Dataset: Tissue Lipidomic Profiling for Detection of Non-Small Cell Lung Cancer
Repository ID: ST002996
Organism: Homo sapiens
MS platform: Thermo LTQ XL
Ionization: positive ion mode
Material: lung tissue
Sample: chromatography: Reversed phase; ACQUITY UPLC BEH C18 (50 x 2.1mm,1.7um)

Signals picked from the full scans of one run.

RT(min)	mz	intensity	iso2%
14.39	902.6840	7.2e6	16
14.39	862.7107	5.7e6	22
14.39	700.6580	3.5e6	-
14.39	622.6495	3.0e6	-
14.39	882.7290	2.5e6	-
14.39	619.5274	1.9e6	-
14.39	822.7175	1.3e6	-
14.39	121.1247	8.6e5	-
14.39	814.6922	8.5e5	-
14.39	904.7569	7.2e5	-
14.39	796.6316	7.2e5	-
14.41	860.7065	1.6e6	-
14.41	965.8068	1.4e6	35
14.41	881.7586	1.0e6	-
14.41	855.7433	8.0e5	-
14.43	846.7504	5.6e6	-
14.43	921.7503	3.5e6	-
14.43	895.7351	2.8e6	-
14.43	916.7944	2.3e6	-
14.43	890.7786	1.6e6	-
14.43	710.7132	1.3e6	-
14.43	886.7218	1.2e6	-
14.43	453.3250	9.3e5	-
14.43	620.6339	6.9e5	-
14.45	690.6158	5.0e6	-
14.45	773.7340	3.5e6	-
14.45	893.7200	2.0e6	-
14.45	445.1201	1.7e6	-
14.45	634.6498	1.5e6	-
14.45	1016.7619	1.3e6	-
14.45	884.7433	1.1e6	-
14.45	1057.9811	8.5e5	-
14.45	533.5265	8.0e5	-
14.47	519.1392	8.0e5	-
14.47	371.1012	7.0e5	-
14.48	832.7149	1.0e7	17
14.48	696.6859	2.2e6	-
14.48	857.7490	1.8e6	-
14.48	682.6132	1.2e6	-
14.48	687.5681	1.2e6	-
14.48	834.5849	1.0e6	-
14.48	966.7540	9.8e5	-
14.48	704.6908	9.8e5	-
14.48	871.7363	9.2e5	-
14.48	666.5830	8.2e5	-
14.50	814.6670	1.0e7	14
14.50	920.3111	8.1e6	77
14.50	702.6153	5.2e6	14
14.50	858.7273	3.6e6	23
14.50	914.7805	2.8e6	-
14.50	785.7341	2.3e6	-
14.50	722.7133	1.9e6	-
14.50	1006.7833	1.8e6	-
14.50	889.7683	1.2e6	-
14.50	916.7385	9.5e5	-
14.50	1069.9814	9.3e5	-
14.50	1028.7572	8.6e5	-
14.52	840.6822	1.1e7	17
14.52	897.7512	1.3e6	27
14.52	722.6673	1.2e6	-
14.52	367.3360	1.1e6	-
14.54	919.7354	2.3e6	-
14.54	844.6780	2.2e6	-
14.54	727.6214	2.0e6	-
14.54	897.6943	2.0e6	-
14.54	913.6677	8.4e5	-
14.56	756.7015	2.4e6	15
14.56	788.6489	1.8e6	-
14.56	675.5898	1.2e6	-
14.56	753.6368	1.0e6	-
14.56	748.6812	8.4e5	-
14.56	266.1726	7.6e5	-
14.56	622.6498	6.9e5	-
14.58	422.3031	2.8e6	-
14.58	701.6052	1.9e6	-
14.58	712.6446	8.6e5	-
14.58	926.7556	8.6e5	-
14.58	505.4212	8.0e5	-
14.58	696.6499	7.9e5	-
14.58	983.7850	7.6e5	-
14.58	982.7818	7.1e5	-
14.60	992.7692	9.8e6	28
14.60	997.7254	6.5e6	27
14.60	658.6470	4.7e6	-
14.60	577.5191	4.2e6	-
14.60	942.7542	4.2e6	-
14.60	1030.8045	3.8e6	25
14.60	339.2894	2.8e6	-
14.60	947.7095	2.6e6	-
14.60	1013.6994	2.4e6	-
14.60	738.6604	2.3e6	-
14.60	1004.7889	2.2e6	-
14.60	743.6175	1.5e6	-
14.60	647.5581	1.3e6	-
14.60	662.6807	1.2e6	-
14.60	945.7512	1.1e6	-
14.60	721.5766	1.1e6	-
14.60	963.6847	1.0e6	-
14.60	1018.7817	9.5e5	-
14.60	1096.8173	9.1e5	-
14.60	685.4349	8.3e5	-
14.60	784.5265	8.1e5	-
14.62	205.0683	8.1e6	-
14.62	900.7410	6.2e6	22
14.62	381.0794	4.0e6	-
14.62	551.5035	2.1e6	-
14.62	785.6059	9.9e5	-
14.64	764.6760	4.1e6	-
14.64	790.6921	3.5e6	-
14.64	795.6475	2.7e6	-
14.64	769.6320	2.6e6	-
14.64	866.7236	1.5e6	-
14.64	445.1201	1.5e6	-
14.64	740.5221	1.4e6	-
14.64	361.2737	9.0e5	-
14.64	811.6212	8.6e5	-
14.64	768.5531	7.4e5	-
14.64	371.1011	7.3e5	-
14.64	519.1390	7.2e5	-
14.66	666.6757	4.6e6	12
14.66	688.6576	2.3e6	-
14.66	1056.8196	1.8e6	29
14.66	871.6782	1.0e6	-
14.66	1028.7883	9.0e5	-
14.66	1045.8134	7.3e5	-
14.66	766.5379	7.3e5	-
14.68	892.7384	4.1e6	-
14.68	821.6623	2.9e6	16
14.68	605.5504	2.2e6	-
14.68	898.6975	1.3e6	-
14.68	837.6368	9.0e5	-
14.68	721.5068	8.6e5	-
14.70	816.7060	4.7e6	19
14.70	896.7088	4.4e6	-
14.70	990.7866	2.5e6	28
14.70	871.7642	2.1e6	-
14.70	901.6692	1.3e6	-
14.70	718.5378	1.0e6	-
14.70	710.7011	1.0e6	-
14.72	716.6309	4.4e6	14
14.72	923.7085	3.4e6	-
14.72	799.7493	2.4e6	-
14.72	800.7515	2.1e6	-
14.72	736.7285	2.1e6	-
14.72	1083.9967	9.8e5	-
14.72	1042.7730	8.5e5	-
14.72	722.5279	7.0e5	-
14.74	973.7247	7.0e6	-
14.74	858.6938	5.3e6	16
14.74	941.8056	4.9e6	21
14.74	967.8210	3.2e6	26
14.74	989.6986	3.1e6	-
14.74	443.4202	1.6e6	-
14.74	1072.8162	1.4e6	-
14.74	971.7783	1.4e6	-
14.74	429.4045	9.8e5	-
14.74	650.6807	8.1e5	-
14.76	994.7844	5.0e6	-
14.76	847.6780	2.5e6	-
14.76	999.7407	2.3e6	28
14.76	752.6752	9.2e5	-
14.76	1015.7145	9.2e5	-
14.76	891.7837	9.1e5	-
14.76	940.7695	8.0e5	-
14.78	873.6933	5.9e6	21
14.78	842.7228	5.5e6	-
14.78	889.6665	2.3e6	26
14.78	597.4875	2.1e6	-
14.78	939.6832	1.5e6	-
14.78	740.7119	1.1e6	-
14.80	994.3290	4.1e6	95
14.82	918.7538	8.5e6	-
14.82	922.7626	6.5e6	60
14.82	908.7471	5.0e6	29
14.82	467.3154	4.3e6	-
14.82	603.4404	3.6e6	-
14.82	984.7620	3.5e6	30
14.82	713.5496	3.5e6	-
14.82	781.6119	3.5e6	-
14.82	399.2530	3.4e6	-
14.82	671.5027	3.3e6	-
14.82	645.4877	3.1e6	-
14.82	509.3625	2.5e6	-
14.82	523.3784	2.2e6	-
14.82	577.4252	2.2e6	-
14.82	441.2999	2.2e6	-
14.82	591.4409	2.1e6	-
14.82	182.0573	2.0e6	-
14.82	659.5027	2.0e6	-
14.82	237.1119	1.9e6	-
14.82	739.5663	1.9e6	-
14.82	907.7268	1.8e6	-
14.82	327.3045	1.6e6	-
14.82	727.5656	1.6e6	-
14.82	395.3672	1.5e6	-
14.82	331.1902	1.4e6	-
14.82	154.0624	1.4e6	-
14.82	191.1794	1.3e6	-
14.82	149.1325	1.2e6	-
14.82	177.1637	1.1e6	-
14.82	507.3472	1.1e6	-
14.82	387.2529	1.1e6	-
14.82	767.5978	1.1e6	-
14.82	217.1951	9.2e5	-
14.82	849.6796	9.1e5	-
14.82	135.1169	9.0e5	-
14.82	251.1277	8.8e5	-
14.82	367.3358	8.6e5	-
14.82	151.0753	8.4e5	-
14.82	409.3829	8.4e5	-
14.82	220.1763	8.3e5	-
14.82	100.1818	8.1e5	-
14.82	413.2683	7.8e5	-
14.82	203.1794	7.6e5	-
14.84	899.7088	1.1e7	20
14.84	535.3781	4.6e6	-
14.84	915.6828	4.4e6	21
14.84	921.7441	4.0e6	-
14.84	455.3154	2.3e6	-
14.84	445.1197	1.5e6	-
14.84	373.2373	1.4e6	-
14.84	912.7607	1.3e6	-
14.84	575.4094	1.3e6	-
14.84	104.9723	1.1e6	-
14.84	886.7494	9.8e5	-
14.84	259.2419	9.6e5	-
14.84	858.7294	9.4e5	-
14.84	831.6656	8.5e5	-
14.84	163.1480	7.5e5	-
14.84	949.7802	7.0e5	-
14.86	680.6910	8.5e6	12
14.87	965.6985	5.5e6	30
14.87	1020.8001	3.8e6	-
14.87	829.7062	2.0e6	-
14.87	802.7641	7.3e5	-
14.87	860.7404	6.9e5	-
14.89	842.6961	4.4e6	-
14.89	1048.8166	3.1e6	-
14.89	724.7169	2.5e6	-
14.89	975.7398	2.2e6	26
14.89	985.8016	1.3e6	-
14.89	984.8024	1.3e6	-
14.89	732.7224	1.2e6	-
14.89	991.7095	1.1e6	-
14.89	958.7839	7.8e5	-
14.91	778.6913	2.2e6	-
14.91	692.6906	1.7e6	-
14.91	1074.8323	1.3e6	-
14.91	988.8152	8.7e5	-
14.91	966.8330	7.0e5	-
14.93	919.7573	5.8e6	-
14.93	694.6125	3.7e6	-
14.93	1058.8350	3.1e6	29
14.93	339.2893	2.5e6	-
14.93	750.6962	9.8e5	-
14.93	1010.8144	9.6e5	48
14.93	674.6799	8.8e5	-
14.93	722.7015	8.1e5	-
14.95	1032.8193	4.0e6	27
14.95	605.5501	3.2e6	-
14.95	579.5347	2.5e6	-
14.95	577.5186	2.0e6	-
14.95	804.7064	2.0e6	-
14.95	883.7575	1.1e6	-
14.95	1006.8027	9.7e5	-
14.95	704.6911	9.6e5	-
14.95	754.7278	7.3e5	-
14.97	766.6912	9.6e6	18
14.97	740.6760	3.5e6	-
14.97	337.2735	2.7e6	-
14.97	369.3514	2.0e6	-
14.97	724.6807	1.6e6	27
14.97	768.5531	1.3e6	-
14.97	850.4982	1.3e6	-
14.97	310.3103	1.1e6	-
14.97	813.6826	9.6e5	-
14.97	906.7531	9.2e5	-
14.97	651.6076	8.0e5	-
14.97	833.4723	7.7e5	-
14.99	429.3727	1.0e7	6
14.99	617.5134	3.5e6	-
14.99	102.3066	3.4e6	-
14.99	102.4181	2.3e6	-
14.99	902.7564	2.1e6	-
14.99	856.7388	1.9e6	-
14.99	924.7797	1.1e6	-
14.99	102.3047	9.0e5	-
14.99	102.5295	7.5e5	-
15.01	1022.8155	3.2e6	94
15.01	776.7481	1.4e6	-
15.01	664.6961	1.1e6	-
15.01	236.1491	8.2e5	-
15.01	313.2734	8.2e5	-
15.03	802.7637	1.3e6	-
15.03	1018.8186	1.2e6	35
15.05	625.5187	9.8e6	-
15.05	865.6663	4.0e6	25
15.05	976.8069	2.5e6	-
15.05	823.6773	2.1e6	17
15.05	694.7065	1.5e6	-
15.05	892.7942	1.5e6	-
15.05	949.7258	1.3e6	-
15.05	105.1970	1.3e6	-
15.05	839.6513	1.0e6	-
15.05	975.7402	1.0e6	-
15.05	1048.8193	9.6e5	-
15.05	887.7907	9.5e5	-
15.05	965.6972	8.6e5	-
15.05	991.7125	8.3e5	-
15.07	849.6933	8.5e6	18
15.07	1068.3471	3.5e6	85
15.07	912.8008	3.0e6	-
15.07	899.7122	2.1e6	-
15.07	995.8512	1.5e6	21
15.07	754.6916	1.4e6	-
15.07	738.7322	1.4e6	-
15.07	918.8085	1.1e6	-
15.07	915.6831	1.1e6	-
15.07	797.6631	1.1e6	-
15.07	866.7790	9.4e5	-
15.07	1073.8969	8.4e5	-
15.09	969.8363	4.4e6	22
15.09	968.8002	1.0e6	-
15.09	853.7276	9.8e5	-
15.09	688.6013	7.8e5	-
15.11	891.6827	8.5e6	27
15.11	938.8181	5.2e6	20
15.11	937.7955	3.3e6	-
15.11	911.7836	3.0e6	-
15.11	910.7844	2.7e6	-
15.11	1150.8838	2.1e6	-
15.11	879.7443	1.7e6	-
15.11	706.7064	1.6e6	-
15.11	1133.8580	1.6e6	-
15.11	651.5343	9.4e5	-
15.11	688.6962	8.2e5	-
15.11	224.1892	7.1e5	-
15.13	824.7644	4.0e6	-
15.13	977.7560	3.0e6	-
15.13	700.6264	2.1e6	-
15.13	993.7294	1.5e6	-
15.13	914.7781	8.5e5	-
15.13	108.0872	8.0e5	-
15.13	768.7435	7.6e5	-
15.13	683.6002	7.5e5	-
15.15	623.5031	8.7e6	-
15.15	951.7400	8.6e6	-
15.15	941.6984	6.4e6	-
15.15	967.7141	3.8e6	-
15.15	908.7690	1.3e6	-
15.15	445.1199	1.1e6	-
15.15	1076.8474	1.1e6	-
15.15	888.7615	8.1e5	-
15.15	915.7675	7.1e5	-
15.17	1024.8223	6.3e6	-
15.17	114.0916	4.6e6	-
15.17	1050.8329	4.2e6	-
15.17	102.3066	3.5e6	-
15.17	105.1971	2.5e6	-
15.17	102.4180	2.4e6	-
15.17	105.3086	1.8e6	-
15.17	934.7840	1.6e6	-
15.17	961.7990	1.2e6	-
15.17	988.8235	1.0e6	-
15.17	917.2636	9.1e5	-
15.17	102.3045	8.6e5	-
15.17	987.8123	7.2e5	-
15.17	1003.7705	7.0e5	-
15.19	998.8154	7.2e6	-
15.19	962.8120	2.1e6	-
15.19	1134.8919	1.6e6	-
15.19	804.7797	1.4e6	-
15.19	734.5684	9.1e5	-
15.20	780.7067	6.1e6	-
15.20	520.5086	2.5e6	-
15.20	445.3674	1.7e6	-
15.20	343.2954	7.0e5	-
15.22	714.6178	1.2e7	15
15.22	369.3514	1.1e7	-
15.22	884.7695	1.1e7	-
15.22	627.5343	1.0e7	10
15.22	806.7223	8.8e6	-
15.22	832.7382	5.8e6	-
15.22	102.0918	4.8e6	-
15.22	708.7221	2.5e6	-
15.22	719.5729	1.4e6	-
15.22	829.7061	1.1e6	-
15.22	617.5136	1.1e6	-
15.22	1012.8286	9.7e5	-
15.22	634.5399	7.3e5	-
15.22	619.5279	7.2e5	-
15.22	736.5451	7.2e5	-
15.22	760.5842	6.9e5	-
15.24	102.5300	3.2e6	-
15.24	1052.8463	2.6e6	36
15.24	381.0792	2.1e6	-
15.24	105.4210	1.4e6	-
15.24	989.8311	1.1e6	-
15.24	863.7104	1.0e6	-
15.24	105.5324	9.7e5	-
